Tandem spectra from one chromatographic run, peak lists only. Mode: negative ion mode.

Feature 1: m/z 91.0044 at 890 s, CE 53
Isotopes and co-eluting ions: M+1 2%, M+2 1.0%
57.0165 (839), 67.6158 (999)

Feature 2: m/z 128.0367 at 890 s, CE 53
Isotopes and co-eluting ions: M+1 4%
65.9170 (39), 91.9907 (96), 102.0903 (40), 128.0368 (999)

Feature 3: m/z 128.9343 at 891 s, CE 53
50.8849 (262), 51.5933 (256), 58.1562 (287), 59.7972 (270), 74.1638 (296), 84.9438 (999), 86.6925 (320)

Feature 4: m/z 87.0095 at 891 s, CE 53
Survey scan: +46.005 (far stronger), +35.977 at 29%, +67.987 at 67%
54.5431 (999), 62.4914 (915)

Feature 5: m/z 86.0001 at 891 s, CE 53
50.1931 (220), 53.9743 (212), 76.7207 (263), 86.0003 (999)

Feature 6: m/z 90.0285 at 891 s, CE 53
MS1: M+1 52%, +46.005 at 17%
53.4891 (722), 53.4930 (588), 57.7559 (624), 63.8744 (602), 74.5799 (669), 79.9157 (760), 90.0288 (999)

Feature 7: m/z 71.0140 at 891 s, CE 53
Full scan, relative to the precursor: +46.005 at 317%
50.1722 (143), 71.0141 (999)

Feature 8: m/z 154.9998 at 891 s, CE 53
50.7043 (826), 51.4961 (850), 56.0968 (922), 93.8168 (999)

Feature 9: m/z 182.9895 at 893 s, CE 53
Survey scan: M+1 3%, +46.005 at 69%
68.9959 (999), 112.9871 (235)

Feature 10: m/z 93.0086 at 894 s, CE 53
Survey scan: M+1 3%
50.8376 (729), 54.7160 (908), 61.6941 (999), 69.1690 (718), 70.5699 (756), 71.4919 (817), 72.4650 (870), 75.9455 (902)

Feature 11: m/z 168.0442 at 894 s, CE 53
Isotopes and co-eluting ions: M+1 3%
60.8099 (32), 65.2977 (32), 66.2050 (31), 68.8004 (31), 78.9595 (999), 91.9901 (99), 121.0429 (33), 125.7000 (33), 154.7002 (37)

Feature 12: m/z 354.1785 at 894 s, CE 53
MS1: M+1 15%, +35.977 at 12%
68.9397 (439), 77.9198 (457), 81.0467 (668), 91.9919 (822), 93.0468 (999), 109.1226 (583), 110.0738 (582), 149.0950 (544), 188.9904 (510), 354.1795 (928)

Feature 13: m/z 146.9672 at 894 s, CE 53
53.7770 (54), 56.7529 (66), 61.9883 (999), 68.5381 (62), 68.7949 (87), 90.3010 (69), 101.6705 (99), 108.2719 (70)

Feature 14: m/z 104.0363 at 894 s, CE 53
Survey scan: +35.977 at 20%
63.9985 (253), 72.0093 (526), 74.0252 (999), 91.9900 (769), 104.0368 (366)

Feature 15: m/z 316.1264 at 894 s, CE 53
61.9883 (999), 90.9640 (216), 91.9934 (497), 226.9762 (266)

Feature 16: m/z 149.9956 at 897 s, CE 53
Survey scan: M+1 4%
63.6132 (831), 76.4043 (919), 96.3427 (903), 118.0609 (999)

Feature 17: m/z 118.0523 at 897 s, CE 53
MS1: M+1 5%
72.0095 (438), 74.0251 (999), 107.6875 (166), 108.1940 (163), 111.4079 (168), 118.0525 (230)

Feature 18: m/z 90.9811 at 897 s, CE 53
52.4321 (760), 63.9131 (760), 69.7092 (784), 72.4573 (757), 82.2117 (891), 87.4682 (999)

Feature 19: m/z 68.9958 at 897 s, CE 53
50.4454 (999), 55.2689 (770), 67.1014 (877)

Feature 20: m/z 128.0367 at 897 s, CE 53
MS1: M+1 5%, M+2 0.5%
69.1693 (540), 73.8125 (530), 84.9440 (999)

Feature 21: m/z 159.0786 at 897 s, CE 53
61.9149 (368), 71.0624 (384), 91.9939 (999), 125.1615 (437), 154.0650 (562)

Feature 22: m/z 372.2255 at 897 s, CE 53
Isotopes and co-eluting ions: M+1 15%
53.0772 (863), 80.1156 (956), 104.0256 (871), 310.8326 (999)

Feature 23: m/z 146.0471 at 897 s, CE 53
50.4469 (856), 57.9932 (721), 72.4013 (808), 79.0594 (807), 86.5112 (999), 91.9891 (944), 101.3194 (974), 120.5441 (978), 132.1990 (992), 140.5397 (933)

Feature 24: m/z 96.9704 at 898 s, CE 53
78.9594 (528), 79.9578 (999)

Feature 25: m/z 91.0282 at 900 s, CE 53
55.7066 (861), 59.3367 (969), 61.8400 (901), 80.7013 (955), 88.6710 (999)

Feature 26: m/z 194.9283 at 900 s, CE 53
75.0091 (44), 79.9579 (127), 96.9611 (999)

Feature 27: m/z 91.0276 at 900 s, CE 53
59.9040 (911), 62.9770 (878), 66.8285 (999)

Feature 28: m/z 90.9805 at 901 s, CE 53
56.7735 (773), 56.8303 (735), 62.0330 (920), 87.0914 (999)

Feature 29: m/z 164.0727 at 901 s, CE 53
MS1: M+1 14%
66.8296 (999), 79.6226 (911), 86.5109 (990), 121.6238 (916)

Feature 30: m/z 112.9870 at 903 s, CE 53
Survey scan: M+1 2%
68.9959 (999), 91.9901 (39), 112.9872 (37)

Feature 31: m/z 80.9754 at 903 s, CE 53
72.9317 (999)

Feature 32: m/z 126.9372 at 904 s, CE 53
82.9467 (999), 91.9901 (350), 114.9422 (245)

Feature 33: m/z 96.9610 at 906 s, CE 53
78.9595 (22), 79.9578 (365), 96.9613 (999)

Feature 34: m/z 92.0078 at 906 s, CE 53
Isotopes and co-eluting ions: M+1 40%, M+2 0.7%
56.9085 (740), 58.2456 (999), 65.6294 (872), 82.1310 (914)

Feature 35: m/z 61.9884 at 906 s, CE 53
61.9884 (999)

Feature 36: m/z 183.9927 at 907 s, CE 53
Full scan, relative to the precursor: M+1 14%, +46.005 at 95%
68.9959 (999), 69.9991 (856), 91.9905 (148), 96.0293 (144), 113.9908 (352)

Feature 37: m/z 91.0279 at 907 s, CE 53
52.7262 (886), 67.5274 (819), 68.4354 (851), 86.6956 (999)

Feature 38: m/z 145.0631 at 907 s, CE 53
59.3709 (459), 84.2403 (579), 91.9913 (999), 135.3875 (612), 145.0631 (952)

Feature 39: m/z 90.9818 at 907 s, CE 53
50.2824 (790), 54.7860 (824), 55.9535 (812), 66.5978 (999), 72.9931 (917)

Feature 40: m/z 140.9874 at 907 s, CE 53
52.5246 (520), 54.0138 (625), 69.5480 (610), 85.3223 (641), 91.9927 (999), 92.3996 (657), 100.7240 (719)

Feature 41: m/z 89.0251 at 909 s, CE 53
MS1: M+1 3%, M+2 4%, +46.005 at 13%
57.0244 (17), 71.0140 (33), 87.0095 (25), 89.0251 (999)

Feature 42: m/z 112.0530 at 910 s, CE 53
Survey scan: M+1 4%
56.0014 (40), 83.8060 (35), 91.9903 (36), 112.0532 (999)

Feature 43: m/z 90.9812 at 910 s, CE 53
50.3696 (837), 52.0835 (859), 53.2919 (999)

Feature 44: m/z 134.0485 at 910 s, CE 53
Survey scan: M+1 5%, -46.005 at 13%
58.8888 (160), 86.0172 (157), 91.9925 (280), 95.1110 (168), 107.0381 (279), 116.0086 (206), 134.0488 (999)

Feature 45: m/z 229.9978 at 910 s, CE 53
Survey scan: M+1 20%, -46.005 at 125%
68.9958 (999), 69.9994 (263), 83.0592 (75), 85.0742 (72), 91.9894 (180), 91.9945 (108), 112.9873 (114), 113.9907 (107), 137.9090 (81)

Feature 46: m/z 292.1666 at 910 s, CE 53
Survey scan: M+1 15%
53.2274 (482), 54.2868 (576), 87.4907 (450), 91.9920 (786), 101.3011 (639), 236.5904 (658), 242.9739 (592), 292.1671 (999)

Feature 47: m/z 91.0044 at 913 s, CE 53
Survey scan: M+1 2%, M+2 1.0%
62.5383 (894), 70.2309 (963), 71.1152 (999), 87.4962 (953)

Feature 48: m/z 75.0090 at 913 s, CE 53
51.3086 (121), 56.8207 (140), 64.4546 (176), 70.8429 (135), 75.0093 (999)

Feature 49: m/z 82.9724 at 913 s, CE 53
50.6344 (734), 57.3995 (739), 58.4129 (960), 59.1340 (999)

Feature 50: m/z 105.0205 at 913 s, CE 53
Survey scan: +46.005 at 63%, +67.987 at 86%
54.0216 (166), 59.0138 (999), 62.2400 (168), 91.9903 (469)

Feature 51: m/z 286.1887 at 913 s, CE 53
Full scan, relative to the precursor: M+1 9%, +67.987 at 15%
79.0574 (618), 85.9728 (659), 91.9894 (999), 91.9947 (702), 127.8567 (729), 215.2495 (761)

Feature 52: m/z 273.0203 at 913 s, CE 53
56.7783 (321), 57.3027 (306), 68.9959 (999), 76.2196 (359), 132.2516 (370), 225.5878 (394), 236.2578 (429), 243.0265 (349)

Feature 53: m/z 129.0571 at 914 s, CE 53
52.3482 (301), 55.2589 (293), 57.1692 (288), 57.2460 (298), 68.6430 (316), 84.9438 (999), 91.9923 (480), 96.2453 (364)

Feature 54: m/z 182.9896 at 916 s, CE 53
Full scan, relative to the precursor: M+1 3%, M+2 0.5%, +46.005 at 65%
68.9959 (999), 112.9871 (249)

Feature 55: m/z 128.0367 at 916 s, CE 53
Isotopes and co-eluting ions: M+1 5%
59.9214 (52), 62.0462 (47), 67.9492 (59), 91.9900 (76), 128.0368 (999)

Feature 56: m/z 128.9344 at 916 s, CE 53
82.1168 (247), 84.9438 (999), 91.9925 (302), 109.0086 (279)

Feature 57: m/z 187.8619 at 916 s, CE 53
59.0124 (339), 61.9885 (999), 84.9467 (336), 141.8696 (399), 159.8804 (633)

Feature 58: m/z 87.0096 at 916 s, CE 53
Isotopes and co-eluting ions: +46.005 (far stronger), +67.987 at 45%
51.1036 (773), 75.7931 (999)

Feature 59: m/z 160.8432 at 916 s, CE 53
50.0216 (409), 58.1709 (421), 66.3967 (459), 79.5106 (475), 91.9920 (999), 160.8443 (687)

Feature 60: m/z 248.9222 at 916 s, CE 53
82.9401 (278), 99.9268 (999), 119.1138 (283), 134.0350 (271)

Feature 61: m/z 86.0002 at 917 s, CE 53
59.4390 (239), 66.3450 (228), 78.6152 (234), 86.0003 (999)

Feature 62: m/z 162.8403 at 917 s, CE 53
54.7152 (573), 57.8066 (540), 66.7976 (550), 70.1797 (537), 79.1977 (559), 84.4861 (578), 91.1537 (567), 91.9912 (878), 154.2810 (566), 162.8409 (999)

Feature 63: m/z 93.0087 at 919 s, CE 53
50.8556 (901), 56.6329 (819), 66.1739 (960), 67.2344 (928), 70.6665 (999)

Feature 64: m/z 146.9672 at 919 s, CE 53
61.9884 (999), 91.9910 (42)

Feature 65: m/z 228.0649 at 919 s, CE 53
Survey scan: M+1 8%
57.9410 (68), 78.9594 (999), 91.9915 (108), 123.9988 (73)

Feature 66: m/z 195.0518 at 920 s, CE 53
124.1944 (357), 143.9501 (426), 192.0446 (435), 195.0512 (999)

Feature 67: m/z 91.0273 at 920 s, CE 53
50.7068 (907), 52.0376 (864), 53.0685 (999), 72.0460 (896)

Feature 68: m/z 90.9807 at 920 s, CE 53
62.1146 (999)

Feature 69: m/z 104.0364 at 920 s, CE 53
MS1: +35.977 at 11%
64.9761 (202), 72.0094 (408), 74.0252 (999), 91.9914 (764), 104.0366 (494)

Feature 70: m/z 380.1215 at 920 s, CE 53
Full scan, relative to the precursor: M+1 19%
52.0576 (130), 61.9884 (999), 91.9927 (469), 316.1648 (152), 326.9232 (148), 363.4218 (163)

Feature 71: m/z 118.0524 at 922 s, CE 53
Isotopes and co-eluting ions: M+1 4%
72.0055 (212), 72.0093 (911), 74.0251 (999), 91.9889 (219), 118.0531 (306)

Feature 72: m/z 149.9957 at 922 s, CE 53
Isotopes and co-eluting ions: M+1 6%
50.1153 (671), 59.3726 (726), 64.6564 (724), 77.2075 (884), 102.6731 (787), 115.6066 (999)

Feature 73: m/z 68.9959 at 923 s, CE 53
53.6407 (870), 54.8414 (868), 58.7376 (860), 59.5917 (865), 60.3753 (927), 60.6267 (999), 61.9285 (912), 62.0547 (891), 64.6136 (985), 64.6568 (877)

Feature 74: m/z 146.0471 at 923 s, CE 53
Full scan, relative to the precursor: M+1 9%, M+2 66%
53.9375 (853), 54.2486 (818), 71.4792 (846), 89.5825 (943), 138.9968 (999), 140.7512 (936)

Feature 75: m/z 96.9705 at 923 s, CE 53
53.6061 (32), 65.2954 (39), 67.5199 (32), 73.7569 (36), 75.1421 (32), 78.9595 (571), 79.9577 (999)

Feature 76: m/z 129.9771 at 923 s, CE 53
52.0161 (102), 61.9885 (999), 88.0413 (164), 91.9906 (128)

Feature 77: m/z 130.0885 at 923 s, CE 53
61.9885 (999), 88.0408 (143), 118.1185 (129), 130.0882 (147)

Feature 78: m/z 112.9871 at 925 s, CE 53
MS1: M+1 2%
68.9958 (999), 112.9877 (34)

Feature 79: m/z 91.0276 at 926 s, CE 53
68.7308 (999)

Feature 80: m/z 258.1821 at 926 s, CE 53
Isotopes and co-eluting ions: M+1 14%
62.4606 (362), 62.4638 (358), 67.9345 (354), 78.1385 (370), 91.9921 (999), 252.2711 (403)

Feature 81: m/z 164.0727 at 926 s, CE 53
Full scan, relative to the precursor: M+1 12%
50.1698 (758), 57.4250 (753), 111.6444 (868), 111.9751 (999)

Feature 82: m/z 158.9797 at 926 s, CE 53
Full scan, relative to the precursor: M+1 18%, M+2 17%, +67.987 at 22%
50.5975 (547), 50.6376 (433), 98.2648 (626), 102.9900 (999), 130.3136 (567), 145.3325 (571), 145.8034 (520), 147.7311 (583)

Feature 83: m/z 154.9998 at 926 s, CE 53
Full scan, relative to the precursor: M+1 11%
53.8932 (552), 54.0485 (553), 70.0922 (599), 91.9921 (999), 102.8669 (701), 152.1463 (752)

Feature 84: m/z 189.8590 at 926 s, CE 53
61.9883 (999), 63.0036 (438), 143.8657 (538), 149.9011 (582), 161.8766 (527)

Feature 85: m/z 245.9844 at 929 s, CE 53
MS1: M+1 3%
61.9883 (999)

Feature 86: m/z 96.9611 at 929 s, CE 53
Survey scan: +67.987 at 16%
60.2151 (14), 68.7351 (15), 70.4006 (16), 78.9595 (321), 79.9578 (436), 96.9612 (999)

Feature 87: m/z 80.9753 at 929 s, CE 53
51.9729 (815), 51.9848 (934), 59.0455 (999), 62.0170 (864)

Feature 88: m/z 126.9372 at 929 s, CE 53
63.1170 (123), 82.4009 (140), 82.9467 (999), 86.2546 (147), 89.7217 (133), 96.9065 (145), 124.3203 (156)

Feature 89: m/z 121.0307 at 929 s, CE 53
65.9987 (335), 69.9132 (334), 91.9935 (752), 94.8851 (399), 121.0309 (999)

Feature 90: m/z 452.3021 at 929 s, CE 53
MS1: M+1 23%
79.8780 (701), 91.9899 (999), 109.1194 (869), 231.1367 (747), 416.3716 (846)

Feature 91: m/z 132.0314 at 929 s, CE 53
61.0034 (759), 79.0215 (795), 87.0805 (832), 91.9920 (999)

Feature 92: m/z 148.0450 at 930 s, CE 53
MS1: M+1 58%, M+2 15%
56.8901 (710), 65.8945 (632), 69.7749 (611), 91.9922 (999), 100.2873 (737), 114.1837 (672), 129.5286 (768), 141.6458 (682)

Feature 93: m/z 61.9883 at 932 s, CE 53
61.9884 (999)

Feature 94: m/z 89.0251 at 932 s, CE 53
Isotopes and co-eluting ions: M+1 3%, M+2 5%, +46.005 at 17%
50.1100 (16), 55.3347 (18), 63.2133 (17), 71.0142 (21), 89.0251 (999)

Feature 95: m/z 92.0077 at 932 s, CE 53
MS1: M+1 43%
51.6200 (673), 70.2831 (734), 71.1058 (748), 72.7567 (778), 82.5975 (756), 85.6713 (867), 86.0239 (999)

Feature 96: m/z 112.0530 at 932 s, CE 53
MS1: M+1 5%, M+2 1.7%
73.7209 (28), 91.9908 (36), 101.4495 (28), 112.0531 (999)

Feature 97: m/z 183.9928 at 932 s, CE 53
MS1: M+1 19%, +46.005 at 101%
59.9325 (70), 68.9958 (999), 69.9992 (440), 113.9902 (177)

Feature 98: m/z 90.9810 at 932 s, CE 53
52.8563 (989), 62.8387 (999)

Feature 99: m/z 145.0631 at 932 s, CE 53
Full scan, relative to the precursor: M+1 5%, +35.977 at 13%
68.9647 (615), 76.5615 (607), 91.9912 (999), 104.2947 (677)

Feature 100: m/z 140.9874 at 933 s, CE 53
59.0308 (761), 62.9304 (854), 67.0336 (761), 91.9913 (999)

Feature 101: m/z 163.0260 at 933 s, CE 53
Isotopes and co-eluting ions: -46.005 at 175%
50.3100 (681), 50.8467 (697), 61.9884 (965), 88.6014 (999)

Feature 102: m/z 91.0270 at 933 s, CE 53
52.9019 (545), 52.9097 (561), 54.9328 (677), 56.9117 (594), 56.9147 (783), 57.9327 (620), 69.0926 (604), 80.0497 (619), 86.8667 (644), 91.0295 (999)

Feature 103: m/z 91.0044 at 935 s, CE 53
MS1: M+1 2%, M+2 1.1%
60.0148 (999)

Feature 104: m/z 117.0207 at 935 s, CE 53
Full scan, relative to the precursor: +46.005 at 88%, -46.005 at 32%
73.0298 (999), 91.9894 (194), 91.9945 (89), 117.0212 (195)

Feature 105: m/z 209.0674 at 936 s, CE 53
52.5484 (793), 65.0258 (701), 65.2109 (803), 66.8381 (693), 77.9666 (707), 79.4381 (816), 81.5482 (686), 84.5920 (827), 91.9921 (999), 150.6349 (925)

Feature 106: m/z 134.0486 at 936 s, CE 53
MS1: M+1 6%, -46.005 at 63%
50.2316 (124), 57.3347 (101), 97.4620 (95), 107.0373 (210), 121.5360 (109), 134.0486 (999)

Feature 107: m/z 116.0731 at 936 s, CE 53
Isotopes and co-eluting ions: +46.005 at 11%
52.8547 (927), 57.9798 (898), 58.4611 (768), 70.4943 (845), 79.2511 (860), 85.1866 (891), 86.6886 (999), 86.7916 (859), 93.3013 (988), 108.9043 (867)

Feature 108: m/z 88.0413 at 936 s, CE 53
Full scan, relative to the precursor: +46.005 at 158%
52.5239 (419), 59.2873 (387), 67.0047 (420), 75.0780 (429), 83.8137 (411), 88.0414 (999)

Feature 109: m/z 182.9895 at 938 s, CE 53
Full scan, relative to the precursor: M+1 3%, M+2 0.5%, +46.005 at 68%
68.9959 (999), 112.9872 (246)

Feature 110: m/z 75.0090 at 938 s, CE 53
60.8686 (130), 75.0090 (999)

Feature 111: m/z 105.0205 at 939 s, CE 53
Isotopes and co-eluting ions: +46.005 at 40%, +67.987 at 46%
53.3624 (145), 58.8014 (151), 59.0137 (999), 59.0409 (149), 64.3153 (160), 67.0513 (148), 73.2111 (155), 75.6673 (172)

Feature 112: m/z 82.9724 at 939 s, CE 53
72.0467 (801), 75.9189 (999), 77.9361 (737)

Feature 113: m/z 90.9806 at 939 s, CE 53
50.6912 (824), 55.0983 (831), 58.4490 (999), 84.8354 (937)

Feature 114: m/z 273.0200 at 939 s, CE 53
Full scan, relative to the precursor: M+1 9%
63.9361 (761), 68.9959 (815), 72.9080 (836), 79.9379 (788), 81.0186 (794), 84.1140 (880), 107.8499 (742), 156.0125 (895), 188.9494 (817), 245.8009 (999)

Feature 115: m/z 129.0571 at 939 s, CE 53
64.2396 (296), 69.1799 (302), 72.4584 (290), 84.9439 (999), 90.2788 (356), 102.7018 (317), 112.1119 (336)

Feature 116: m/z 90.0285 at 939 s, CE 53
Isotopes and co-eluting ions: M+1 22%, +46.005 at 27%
51.0153 (605), 83.8757 (649), 90.0288 (999)

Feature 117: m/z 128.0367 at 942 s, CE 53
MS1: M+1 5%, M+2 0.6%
61.9949 (49), 65.9330 (50), 117.0457 (54), 128.0368 (999)

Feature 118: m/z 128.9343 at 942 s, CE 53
51.0331 (224), 84.9441 (999), 85.0359 (233), 116.0978 (250)

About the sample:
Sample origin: Mus musculus
MS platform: Thermo Q Exactive Orbitrap
Preparation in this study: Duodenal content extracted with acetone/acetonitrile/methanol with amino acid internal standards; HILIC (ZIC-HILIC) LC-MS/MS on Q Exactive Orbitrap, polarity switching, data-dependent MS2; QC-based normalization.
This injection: material: duodenum intestinal content; dose: 3 µg per mouse; time: 4 h after injection; treatment: intracerebroventricular leptin; treatment group: Leptin
Title: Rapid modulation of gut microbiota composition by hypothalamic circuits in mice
